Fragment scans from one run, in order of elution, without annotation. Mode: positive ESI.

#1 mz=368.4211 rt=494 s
strong (>30%): 368.4231
medium (5-30%): 147.1207 159.1070 234.0904 285.0714 303.2253 321.1472 325.3265 329.2476 366.1380
weak (<5%): 143.9467 307.8033

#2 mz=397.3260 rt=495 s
strong (>30%): 397.3266
medium (5-30%): 329.2402
weak (<5%): 93.9725 165.2044 189.9693 258.9501 263.1207 264.2033 267.2335 270.1860 291.0635 323.0794 331.1315 349.3423 354.1350 357.2617 379.1500 383.8264 389.4107 390.1416 391.9323 395.3163

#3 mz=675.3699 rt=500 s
strong (>30%): 675.3700
medium (5-30%): 135.0042 242.9207 249.1096 255.2327 275.1223 341.6737 489.4579 491.1458 495.3316 555.4113 556.4261 557.4376 608.5038 628.3984 631.0654 641.9060 644.9148 650.3850 657.7298 671.5319 672.7806

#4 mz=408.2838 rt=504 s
strong (>30%): 258.2816 349.3019 405.3311 408.2802
medium (5-30%): 139.0322 187.1410 359.2513 406.3100 406.3375
weak (<5%): 190.1548 387.7518

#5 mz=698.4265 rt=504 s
strong (>30%): 392.3152 664.4394 664.9337 665.4420
medium (5-30%): 226.9536 285.2664 327.2465 362.9305 393.3097 430.9243 589.4093 591.7261 593.3878 655.5831 661.5793 664.5792 679.4206 684.4203 685.7696 695.5137 696.3840 696.6308

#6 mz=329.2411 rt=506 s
strong (>30%): 329.2418
medium (5-30%): 103.0754 109.0984 111.1170 114.9297 211.1985 231.2126 268.2706 286.2819 291.1793 327.2468
weak (<5%): 123.0790 141.1593 160.1455 167.1750 247.2453 266.1741 285.2932 288.1003 313.3697 326.0952 327.1852

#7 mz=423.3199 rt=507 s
strong (>30%): 423.3229
medium (5-30%): 83.0121 134.8909 135.1152 143.1026 152.9617 158.9715 174.9973 214.0251 214.2464 226.9493 228.2593 242.2728 317.2926 341.1845 343.2059 361.2078 377.3737 382.2142 409.3926 421.3216

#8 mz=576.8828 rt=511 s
strong (>30%): 164.9129 226.9500 232.1272 268.2659 307.8834 340.9639 362.9307 381.2845 439.1960 465.2134 469.4039 541.8298 544.3715 556.3429 562.5331 562.5709 573.2996 573.3948 574.4295 574.9209 575.3792 576.8907

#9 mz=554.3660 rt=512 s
strong (>30%): 524.3623 554.3707
medium (5-30%): 216.9289 226.9470 241.1896 285.2628 312.7602 341.2396 352.9077 372.2353 415.2847 430.9184 513.2755 524.7604 524.8585 528.0618 543.5546 550.6304 551.3931 551.8828 552.3598 552.3909

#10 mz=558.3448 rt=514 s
strong (>30%): 216.9290 217.9327 226.9531 352.9078 354.8959 486.7272 489.3301 491.2118 491.2471 502.6939 524.3605 524.8547 525.3617 525.8202 555.3718 555.4962 555.8763 556.3313 556.3833 556.4417
medium (5-30%): 413.3404 555.5229

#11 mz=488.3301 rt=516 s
strong (>30%): 488.3311
medium (5-30%): 133.1145 135.0553 166.0882 200.9453 226.9471 323.9530 351.6900 377.2034 411.8325 412.9156 437.2421 464.0038 474.8877 481.2759 485.3831
weak (<5%): 216.9172 309.1980 339.1656 352.9003 354.8884 446.7612

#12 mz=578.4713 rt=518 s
strong (>30%): 255.7419 280.2566 333.1597 355.2601 379.1120 410.6786 440.1523 490.3658 509.2127 513.3530 535.4978 574.0536 575.3992 575.8807 576.0438 576.4547 576.8179 576.8753 578.4707
medium (5-30%): 443.3357 563.4549 576.9231

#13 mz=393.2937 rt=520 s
strong (>30%): 149.0237 167.0379 393.2978
medium (5-30%): 109.1018 113.1360 114.1374 121.0322 145.1241 147.1136 150.0296 158.9641 168.0435 179.1075 241.1869 244.0079 267.7809 279.1515 323.2553 348.7443 368.8206 389.2466 391.3226

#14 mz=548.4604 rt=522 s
strong (>30%): 546.3381 548.4605
medium (5-30%): 115.1133 185.1316 214.1591 263.1243 289.2400 301.7162 315.1515 343.2539 359.2587 362.9310 369.2638 427.3073 429.2761 467.0443 479.2296 479.2611 526.0109 542.3877 542.9066 546.4777

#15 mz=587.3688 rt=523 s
strong (>30%): 553.3799 553.8798
medium (5-30%): 134.9996 155.0735 223.2148 253.0625 485.3322 522.4473 553.3099 554.1127 554.3846 554.8655 554.8809 555.3755 574.3680 584.0579 584.3688 584.7171 584.8711 585.3862 585.4344 585.5018

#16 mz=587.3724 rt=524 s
strong (>30%): 553.3815 553.8825 554.3855
medium (5-30%): 161.0335 162.1543 210.0779 255.2329 470.8676 504.2441 552.2343 552.7349 553.3012 553.5342 554.1442 554.8785 555.2504 555.3583 556.3907 559.2581 564.3622 566.3214 585.4317

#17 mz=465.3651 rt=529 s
strong (>30%): 465.3657
medium (5-30%): 143.9561 211.1288 216.9200 226.9490 228.9029 313.1967 315.1157 324.6588 325.1396 362.9381 368.9191 382.3383 391.1643 395.2014 399.2355 411.3637 423.3233 425.3300 427.2696 463.2792 463.3588

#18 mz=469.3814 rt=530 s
strong (>30%): 469.3878
medium (5-30%): 207.0969 235.9087 302.1517 330.9723 360.3382 388.1748 390.2991 403.2944 427.2782 431.1747 431.4310 449.4027 463.9052 466.3720 467.2032 467.3667 467.8358
weak (<5%): 138.1628 227.2050 236.8849 356.3108

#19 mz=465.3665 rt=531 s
strong (>30%): 465.3638
medium (5-30%): 250.2555 294.9440 299.2045 299.9624 358.9643 363.3138 366.3931 411.9859 413.2594 421.2724 421.8854 425.3386 426.3407 445.6849 446.2902 447.3882 462.3932 463.2710 463.3352 463.3652 463.4038

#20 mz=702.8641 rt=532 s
strong (>30%): 158.9609 226.9489 430.9154 498.9012 566.8922
medium (5-30%): 362.9217 364.9359 370.1059 447.1446 461.3245 582.3088 586.3741 603.3537 634.4904 665.4450 683.0883 696.0126 699.9488 700.0142 700.4724 700.5836 702.8553

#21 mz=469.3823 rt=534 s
strong (>30%): 469.3868
medium (5-30%): 116.0826 161.1293 252.1388 288.7967 346.9289 359.8323 361.2230 399.1804 411.8044 413.2758 423.1047 451.4389 457.8383 467.3885 467.7930 467.8232

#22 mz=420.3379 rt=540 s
strong (>30%): 420.3434
medium (5-30%): 195.0257 203.1750 217.1552 217.9214 218.9244 243.0514 256.0669 287.1962 352.8861 352.9609 353.3237 355.1442 378.2990 408.0213 417.2592 418.2477 418.3327
weak (<5%): 416.1907 416.7634 417.7676

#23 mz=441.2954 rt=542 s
strong (>30%): 162.0277 256.3026 270.3063 371.1753 398.8828 402.2966 425.3851 427.3860 438.3924 438.5002 439.2304 439.5060
medium (5-30%): 433.3564 438.7800

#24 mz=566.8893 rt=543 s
strong (>30%): 90.9775 157.0826 158.9716 214.1533 226.9479 227.9438 267.1916 294.9352 327.0737 362.9223 364.9244 367.6937 384.9156 430.9126 534.3330 534.8668 542.0112 542.3494 542.9847 564.3378
medium (5-30%): 227.9678 432.9168

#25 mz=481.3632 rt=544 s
strong (>30%): 280.3462 315.2255 340.0973 346.8583 365.2815 366.2718 407.2935 410.8960 423.3150 440.3982 441.2880 441.2958 479.2783 479.3103 479.3698 479.7141 481.3608
medium (5-30%): 359.1793 405.3234 421.3011 442.3551 464.4455

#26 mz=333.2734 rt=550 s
strong (>30%): 333.2723
medium (5-30%): 276.1565 318.1119 320.8939 331.2258

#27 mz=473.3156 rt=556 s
strong (>30%): 200.0590 267.1190 473.3210
medium (5-30%): 123.0130 133.9934 149.0027 150.0053 158.9632 160.0047 161.0108 202.0605 203.0615 218.0594 226.9526 265.2661 271.1428 273.1851 335.1816 336.9304 360.3162 457.3238 471.3242

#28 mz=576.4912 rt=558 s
strong (>30%): 576.4958
medium (5-30%): 164.9225 231.1216 249.1578 259.1873 293.2067 372.1681 418.3362 430.9267 443.8799 496.1599 507.1122 533.3988 555.4888 562.6086 570.6958 572.9183 573.3981 573.4568 573.5092 574.4070 574.4413

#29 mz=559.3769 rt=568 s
strong (>30%): 559.3817
medium (5-30%): 90.9773 202.9334 219.0593 226.9530 227.2049 275.1254 277.1760 297.2693 338.9346 352.9012 353.9104 354.9040 357.1452 375.1188 422.8774 430.7945 489.4223 526.4486 556.4858 557.4280 557.4981

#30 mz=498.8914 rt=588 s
strong (>30%): 226.9512
medium (5-30%): 90.9848 91.9957 115.1109 117.0989 121.1018 158.9633 161.0128 227.0097 227.9492 294.9397 296.9534 319.3374 362.9297 363.9434 366.8995 411.1657 430.9133 473.3313 473.6561 496.3326 497.3350

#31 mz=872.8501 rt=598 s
strong (>30%): 182.0918 191.1862 210.0773 226.9501 238.0714 243.9014 259.9468 356.8927 362.9276 397.8842 412.1589 430.9190 434.8848 498.9010 535.4824 566.9087 693.0995 702.8638 745.3126 770.8353 838.1736 842.0559

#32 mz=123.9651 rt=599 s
strong (>30%): 103.9581 105.9520 106.0608 108.0645 121.9679 122.0941
medium (5-30%): 106.9563

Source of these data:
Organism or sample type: Homo sapiens
Instrument: maXis
Preparation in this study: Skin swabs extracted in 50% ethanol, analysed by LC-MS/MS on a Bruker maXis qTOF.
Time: day 1
Material: facial skin swab
Dataset: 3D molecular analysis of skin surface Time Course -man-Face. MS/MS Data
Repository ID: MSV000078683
